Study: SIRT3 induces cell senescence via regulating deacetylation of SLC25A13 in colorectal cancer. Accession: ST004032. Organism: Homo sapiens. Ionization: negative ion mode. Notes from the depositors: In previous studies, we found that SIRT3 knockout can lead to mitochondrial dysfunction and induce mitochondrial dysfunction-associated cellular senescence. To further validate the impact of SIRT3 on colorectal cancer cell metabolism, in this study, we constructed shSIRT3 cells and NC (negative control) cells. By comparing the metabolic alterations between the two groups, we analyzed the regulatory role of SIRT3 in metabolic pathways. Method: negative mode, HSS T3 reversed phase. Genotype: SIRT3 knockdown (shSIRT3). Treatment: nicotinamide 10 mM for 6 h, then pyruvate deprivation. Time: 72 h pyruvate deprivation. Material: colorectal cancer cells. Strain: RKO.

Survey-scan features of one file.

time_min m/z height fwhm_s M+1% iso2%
1.14 443.9740 5.5e5 17 - -
1.14 458.9460 5.3e5 16 - -
1.14 163.8377 5.2e5 36 - -
1.14 388.0123 4.8e5 20 - -
1.14 524.0103 4.2e5 12 - -
1.14 308.9146 4.1e5 12 - -
1.14 284.8412 4.0e5 18 - -
1.14 492.0676 3.2e5 11 - -
1.14 220.7963 3.0e5 5 - -
1.14 567.9734 2.8e5 13 - -
1.14 386.7137 2.3e5 5 - -
1.14 386.8805 2.2e5 6 - -
1.14 270.9745 2.2e5 5 - -
1.14 175.9868 2.1e5 10 - -
1.14 319.8099 2.0e5 12 - -
1.14 563.9319 2.0e5 12 - -
1.14 384.9093 1.8e5 5 - -
1.15 329.0609 6.6e5 22 - -
1.15 197.7971 6.3e5 8 - -
1.15 505.9735 6.0e5 8 - -
1.15 545.9919 4.9e5 9 - -
1.15 309.8492 3.6e5 9 - -
1.15 445.9711 3.2e5 17 - -
1.15 342.7995 2.5e5 13 - -
1.15 251.9878 2.3e5 10 - -
1.15 332.9746 2.1e5 6 - -
1.15 211.8725 2.1e5 19 - -
1.15 362.8730 1.9e5 9 - -
1.17 386.0155 1.2e6 20 - -
1.17 224.9323 4.4e5 14 - -
1.17 188.8644 3.0e5 22 - -
1.17 246.9144 2.6e5 5 - -
1.17 264.9509 2.3e5 10 - -
1.17 237.8963 2.2e5 24 - -
1.17 404.7995 1.8e5 8 - -
1.17 270.9559 1.8e5 11 - -
1.18 222.8407 6.6e5 29 - -
1.18 286.9327 6.1e5 13 - -
1.18 467.6949 3.1e5 9 - -
1.18 417.0453 2.7e5 21 - -
1.18 202.8009 2.4e5 9 - -
1.18 342.7529 1.7e5 6 - -
1.20 197.7975 6.3e5 19 - -
1.20 240.9168 3.5e5 9 - -
1.20 418.9276 3.3e5 21 - -
1.20 159.8433 3.1e5 12 - -
1.20 271.9987 2.3e5 7 - -
1.20 388.9171 2.0e5 13 - -
1.20 338.7583 1.8e5 8 - -
1.21 221.8330 6.7e5 30 - -
1.21 224.8376 4.6e5 25 - -
1.21 366.0304 3.3e5 15 - -
1.21 197.7173 2.2e5 13 - -
1.21 316.0248 2.2e5 11 - -
1.21 344.7974 2.0e5 14 - -
1.21 339.7471 1.8e5 10 - -
1.21 298.8755 1.7e5 6 - -
1.23 310.9305 2.4e5 14 - -
1.23 168.8304 2.1e5 16 - -
1.23 76.0102 1.7e5 15 - -
1.25 469.6925 2.3e5 9 - -
1.25 325.0428 2.2e5 10 - -
1.25 140.0334 2.2e5 6 - -
1.25 474.0571 1.8e5 9 - -
1.26 127.0130 1.2e6 13 - -
1.26 280.0484 3.8e5 9 - -
1.26 188.9554 2.1e5 12 - -
1.26 332.9123 1.8e5 11 - -
1.26 278.8284 1.8e5 7 - -
1.28 150.0403 1.6e6 5 - -
1.28 467.7134 9.1e5 10 - -
1.28 471.7075 6.5e5 10 - -
1.28 223.8301 3.8e5 24 - -
1.28 465.7164 3.5e5 10 - -
1.28 465.6979 2.8e5 8 - -
1.28 175.0231 2.8e5 14 - -
1.28 103.0018 2.7e5 7 - -
1.28 441.6795 2.7e5 7 - -
1.28 439.6823 2.6e5 9 - -
1.29 469.7103 9.9e5 10 - -
1.29 420.9905 2.4e5 19 - -
1.29 178.0492 2.2e5 21 - -
1.29 390.9799 2.2e5 22 - -
1.29 78.9170 1.9e5 22 - -
1.29 272.9090 1.7e5 11 - -
1.31 399.0081 8.8e5 30 - -
1.31 473.7046 2.7e5 9 - -
1.31 208.9454 2.4e5 8 - -
1.31 527.0216 2.0e5 10 - -
1.32 376.0457 9.2e5 12 - -
1.32 182.0208 3.1e5 12 - -
1.32 198.9997 2.4e5 15 - -
1.32 213.8697 2.2e5 14 - -
1.32 231.8619 2.0e5 8 - -
1.34 231.0609 7.9e5 15 - -
1.34 212.9533 6.7e5 10 - -
1.34 217.8641 6.1e5 12 - -
1.34 380.0138 2.8e5 29 - -
1.34 230.9897 2.7e5 9 - -
1.34 222.9143 2.3e5 10 - -
1.34 462.0783 2.2e5 7 - -
1.34 429.0186 1.8e5 20 - -
1.36 101.0225 1.7e6 23 - -
1.36 360.9693 1.6e6 29 - -
1.36 115.0018 1.0e6 11 - -
1.36 215.8670 8.8e5 13 - -
1.36 221.9013 6.5e5 31 - -
1.36 192.9683 5.7e5 10 - -
1.36 118.9967 4.4e5 15 - -
1.36 257.8778 4.1e5 9 - -
1.36 177.8431 4.1e5 23 - -
1.36 289.0166 3.6e5 6 - -
1.36 197.9009 3.4e5 9 - -
1.36 248.9302 3.1e5 8 - -
1.36 259.8750 2.8e5 9 - -
1.36 363.9348 2.8e5 23 - -
1.36 217.9903 2.6e5 7 - -
1.36 283.9014 2.4e5 12 - -
1.36 227.8930 2.3e5 7 - -
1.36 182.8950 2.0e5 6 - -
1.36 115.9188 2.0e5 7 - -
1.36 442.9856 2.0e5 9 - -
1.36 293.8546 1.8e5 8 - -
1.36 135.0166 1.7e5 7 - -
1.37 209.8322 1.2e6 17 - -
1.37 368.9976 1.0e6 28 - -
1.37 179.8401 4.6e5 21 - -
1.37 126.8791 4.2e5 16 - -
1.37 214.9504 3.0e5 5 - -
1.37 121.9421 2.9e5 30 - -
1.37 187.8719 2.8e5 13 - -
1.37 223.8984 2.6e5 14 - -
1.37 203.8428 2.4e5 10 - -
1.37 222.9089 2.4e5 8 - -
1.37 201.0001 2.0e5 12 - -
1.39 164.9552 1.0e6 13 - -
1.39 170.8690 6.3e5 24 - -
1.39 301.9347 6.1e5 22 - -
1.39 225.8959 5.8e5 11 - -
1.39 420.0197 5.6e5 7 - -
1.39 112.9792 3.3e5 4 - -
1.39 342.0581 3.2e5 18 - -
1.39 277.8199 2.9e5 5 - -
1.39 128.8762 2.8e5 14 - -
1.39 381.9985 2.4e5 7 - -
1.39 170.9425 2.4e5 11 - -
1.39 83.0232 1.9e5 11 - -
1.39 427.8750 1.8e5 10 - -
1.40 380.0016 8.8e5 8 - -
1.40 273.8260 7.8e5 6 - -
1.40 303.9317 7.7e5 19 - -
1.40 275.8228 6.3e5 6 - -
1.40 427.0030 5.0e5 28 - -
1.40 235.9248 4.6e5 18 - -
1.40 114.9879 4.0e5 10 - -
1.40 181.9455 3.5e5 19 - -
1.40 365.9317 2.5e5 14 - -
1.40 442.0013 2.4e5 8 - -
1.40 161.8553 2.0e5 9 - -
1.40 243.9434 1.9e5 6 - -
1.40 196.8928 1.9e5 5 - -
1.40 440.0344 1.9e5 12 - -
1.40 248.0762 1.7e5 22 - -
1.42 136.9626 5.5e5 11 - -
1.42 180.8979 5.2e5 11 - -
1.42 146.9948 2.7e5 8 - -
1.42 180.9714 1.9e5 6 - -
1.42 361.9729 1.9e5 7 - -
1.42 390.0302 1.9e5 6 - -
1.42 206.9372 1.8e5 7 - -
1.42 276.9120 1.8e5 8 - -
1.43 429.0564 8.7e5 8 - -
1.43 186.8639 6.0e5 34 - -
1.43 172.8662 4.4e5 25 - -
1.43 204.9401 2.6e5 10 - -
1.43 305.9289 2.1e5 15 - -
1.43 275.8881 1.9e5 9 - -
1.43 212.0315 1.8e5 8 - -
1.43 428.8828 1.8e5 6 - -
1.43 309.0746 1.8e5 16 - -
1.43 160.0597 1.7e5 10 - -
1.45 96.9582 2.1e6 18 - -
1.45 226.9770 1.3e6 8 - -
1.45 186.9633 3.6e5 8 - -
1.45 266.9407 2.5e5 10 - -
1.45 127.8683 2.5e5 15 - -
1.45 247.0923 2.3e5 12 - -
1.45 155.0444 2.2e5 9 - -
1.45 248.9591 2.1e5 7 - -
1.45 272.9280 2.0e5 6 - -
1.46 166.0162 7.3e5 12 - -
1.46 272.9067 2.9e5 5 - -
1.46 246.9768 1.9e5 7 - -
1.48 157.8612 1.3e6 18 - -
1.48 112.9870 5.6e5 8 - -
1.48 217.8819 5.2e5 15 - -
1.48 258.0585 5.1e5 8 - -
1.48 224.9978 4.5e5 15 - -
1.48 270.9101 4.0e5 11 - -
1.48 125.8711 3.9e5 19 - -
1.48 214.0317 3.7e5 5 - -
1.48 276.9694 2.5e5 5 - -
1.48 188.8607 2.3e5 22 - -
1.48 224.9245 2.1e5 8 - -
1.48 391.8988 2.1e5 8 - -
1.50 334.0321 1.6e6 7 13 -
1.50 127.0130 1.5e6 13 - -
1.50 290.0424 1.2e6 7 13 -
1.50 91.0267 1.2e6 6 - -
1.50 214.8956 7.9e5 20 - -
1.50 116.0698 5.3e5 27 - -
1.50 340.9914 2.9e5 14 - -
1.50 141.9107 2.4e5 7 - -
1.50 306.8863 1.8e5 6 - -
1.51 159.8582 8.7e5 16 - -
1.51 249.8647 5.2e5 15 - -
1.51 192.0320 3.9e5 7 - -
1.51 225.9136 3.0e5 15 - -
1.51 399.0445 2.8e5 26 - -
1.51 231.0220 2.4e5 6 - -
1.51 391.0524 2.2e5 8 - -
1.51 202.0705 1.8e5 14 - -
1.53 208.9817 2.1e6 18 - -
1.53 122.8922 1.5e6 19 - -
1.53 251.8617 6.0e5 12 - -
1.53 211.8922 3.8e5 10 - -
1.53 239.9114 3.7e5 20 - -
1.53 696.0401 2.9e5 4 - -
1.53 268.9511 2.8e5 11 - -
1.53 313.0505 2.7e5 8 - -
1.53 344.0308 2.2e5 6 - -
1.53 346.9668 2.1e5 5 - -
1.53 118.8979 2.1e5 21 - -
1.53 219.9221 2.0e5 12 - -
1.53 176.9234 2.0e5 14 - -
1.53 397.9687 1.8e5 18 - -
1.53 137.0337 1.7e5 5 - -
1.54 89.0196 1.5e6 6 - -
1.54 223.9166 1.2e6 20 - -
1.54 180.9157 8.6e5 19 - -
1.54 269.0244 6.3e5 14 - -
1.54 226.0472 5.7e5 10 - -
1.54 180.9192 5.0e5 15 - -
1.54 124.8893 5.0e5 19 - -
1.54 364.0805 3.6e5 11 - -
1.54 214.9690 3.6e5 15 - -
1.54 112.0385 2.7e5 19 - -
1.54 144.9575 2.7e5 18 - -
1.54 240.9193 2.6e5 6 - -
1.54 124.8927 2.5e5 12 - -
1.54 305.9764 2.1e5 7 - -
1.54 209.8933 2.0e5 18 - -
1.54 694.9587 1.8e5 5 - -
1.56 189.0324 4.1e5 8 - -
1.56 263.0073 2.8e5 5 - -
1.56 258.9955 2.7e5 10 - -
1.56 343.9798 2.6e5 4 - -
1.56 350.0608 2.3e5 9 - -
1.56 182.9152 2.2e5 14 - -
1.56 136.8612 2.1e5 8 - -
1.56 154.9170 2.0e5 10 - -
1.56 269.0866 1.8e5 10 - -
1.56 337.0114 1.8e5 8 - -
1.57 328.0787 1.5e6 11 7 -
1.57 174.0002 8.2e5 20 - -
1.57 132.8660 5.3e5 13 - -
1.57 243.0262 3.3e5 18 - -
1.57 134.8633 3.2e5 6 - -
1.57 275.0874 3.1e5 8 - -
1.57 299.9537 2.4e5 12 - -
1.57 748.0112 2.0e5 12 - -
1.57 141.8662 2.0e5 9 - -
1.57 290.9329 1.9e5 10 - -
1.57 630.0589 1.8e5 7 - -
1.59 121.0276 1.6e6 50 - -
1.59 119.9451 7.4e5 36 - -
1.59 113.0225 7.0e5 398 - -
1.59 200.9637 6.7e5 24 - -
1.59 310.8810 5.4e5 19 - -
1.59 148.0610 4.8e5 7 - -
1.59 216.8925 4.3e5 18 - -
1.59 156.9737 3.1e5 15 - -
1.59 322.1130 3.0e5 7 - -
1.59 239.0759 2.9e5 7 - -
1.59 190.9480 2.1e5 11 - -
1.59 196.0269 1.9e5 10 - -
1.60 116.9266 8.5e5 253 - -
1.60 265.9582 4.7e5 24 - -
1.60 229.0471 3.1e5 7 - -
1.60 298.0317 2.7e5 5 - -
1.60 131.0695 2.5e5 6 - -
1.60 172.0598 2.3e5 23 - -
1.62 89.0195 1.8e6 5 - -
1.62 202.0397 9.5e5 16 - -
1.62 89.0172 4.5e5 14 - -
1.62 203.0658 3.2e5 7 - -
1.62 232.9693 2.4e5 16 - -
1.62 330.9584 2.4e5 12 - -
1.62 112.0148 1.9e5 10 - -
1.63 232.9741 1.6e6 16 - -
1.63 170.0221 1.4e6 8 - -
1.63 158.0441 1.1e6 9 - -
1.63 229.9510 9.5e5 19 - -
1.63 227.9717 9.3e5 18 - -
1.63 278.9797 6.2e5 16 - -
1.63 320.0129 5.0e5 13 - -
1.63 172.0191 4.6e5 7 - -
1.63 150.0456 4.0e5 10 - -
1.63 327.9582 3.3e5 9 - -
1.63 186.0439 2.9e5 9 - -
1.63 311.9636 2.9e5 6 - -
1.63 256.9951 2.8e5 13 - -
1.63 322.0099 2.4e5 13 - -
1.63 324.9664 2.4e5 9 - -
1.63 173.0550 2.3e5 6 - -
1.63 313.9607 2.1e5 11 - -
1.63 236.9700 2.0e5 14 - -
1.65 197.0413 6.9e5 5 - -
1.65 248.0388 6.7e5 6 - -
1.65 217.0104 5.3e5 15 - -
1.65 155.0080 5.0e5 11 - -
1.65 277.9108 3.8e5 16 - -
1.65 150.0988 2.9e5 5 - -
1.65 280.9800 2.2e5 7 - -
1.65 75.0069 2.2e5 15 - -
1.65 312.8783 2.0e5 13 - -
1.65 172.9840 1.9e5 20 - -
1.67 187.0402 1.6e6 9 - -
1.67 224.0774 9.0e5 8 - -
1.67 275.9868 8.1e5 14 - -
1.67 179.0544 7.2e5 10 - -
1.67 269.9998 5.2e5 15 - -
1.67 234.9744 4.9e5 16 - -
1.67 267.9432 4.4e5 7 - -
1.67 229.9708 4.4e5 12 - -
1.67 243.9667 4.1e5 9 - -
1.67 267.9551 3.7e5 12 - -
1.67 374.0682 3.6e5 5 - -
1.67 135.0425 2.8e5 9 - -
1.67 236.0316 2.3e5 13 - -
1.67 122.0310 2.2e5 6 - -
1.67 90.9904 2.2e5 8 - -
1.67 201.0001 2.1e5 8 - -
1.68 127.0130 1.8e6 70 - -
1.68 188.9475 1.6e6 20 - -
1.68 131.0331 1.3e6 280 - -
1.68 332.1085 1.2e6 10 - -
1.68 330.0420 1.2e6 11 - -
1.68 335.1082 1.1e6 12 - -
1.68 233.9455 1.1e6 22 - -
1.68 89.0502 1.1e6 9 - -
1.68 129.0174 1.0e6 139 - -
1.68 273.9153 9.0e5 17 - -
1.68 166.0353 8.3e5 11 - -
1.68 130.0491 8.0e5 113 - -
1.68 89.0264 7.8e5 10 - -
1.68 150.0334 6.3e5 9 - -
1.68 126.0290 5.4e5 18 - -
1.68 187.1071 5.3e5 9 - -
1.68 293.9922 4.7e5 12 - -
1.68 89.0285 4.1e5 9 - -
1.68 323.0073 3.8e5 19 - -
1.68 210.0426 3.3e5 7 - -
1.68 397.9555 3.0e5 9 - -
1.68 334.9953 2.8e5 9 - -
1.68 141.0286 2.5e5 7 - -
1.68 312.0478 2.5e5 5 - -
1.68 254.0051 2.3e5 10 - -
1.68 234.9132 2.3e5 12 - -
1.69 117.0174 1.8e6 70 - -
1.69 88.9959 1.1e6 9 - -
1.69 326.9621 9.7e5 11 - -
1.69 89.0271 7.0e5 6 - -
1.69 359.0489 5.0e5 7 - -
1.69 337.9989 4.9e5 14 - -
1.69 277.9837 4.1e5 13 - -
1.69 295.9920 4.0e5 9 - -
1.69 152.0445 3.5e5 9 - -
1.69 407.9843 3.2e5 10 - -
1.69 197.0494 3.1e5 8 - -
1.69 406.9767 2.6e5 11 - -
1.69 143.0694 2.5e5 7 - -
1.69 452.0108 2.4e5 7 - -
1.69 350.0856 2.3e5 8 - -
1.69 344.0973 2.2e5 8 - -
1.71 248.0177 1.6e6 11 - -
1.71 336.9910 1.0e6 12 - -
1.71 149.0324 1.0e6 13 - -
1.71 779.1025 9.2e5 16 37 -
1.71 165.0274 8.1e5 11 - -
1.71 328.9604 6.6e5 12 - -
1.71 243.9761 4.9e5 14 - -
1.71 149.9813 3.6e5 10 - -
1.71 184.0711 3.6e5 7 - -
1.71 245.9732 3.3e5 15 - -
1.71 444.0325 3.2e5 5 - -
1.71 171.0182 3.1e5 11 - -
1.71 187.0141 2.9e5 7 - -
1.71 396.9476 2.9e5 15 - -
1.71 292.9844 2.8e5 9 - -
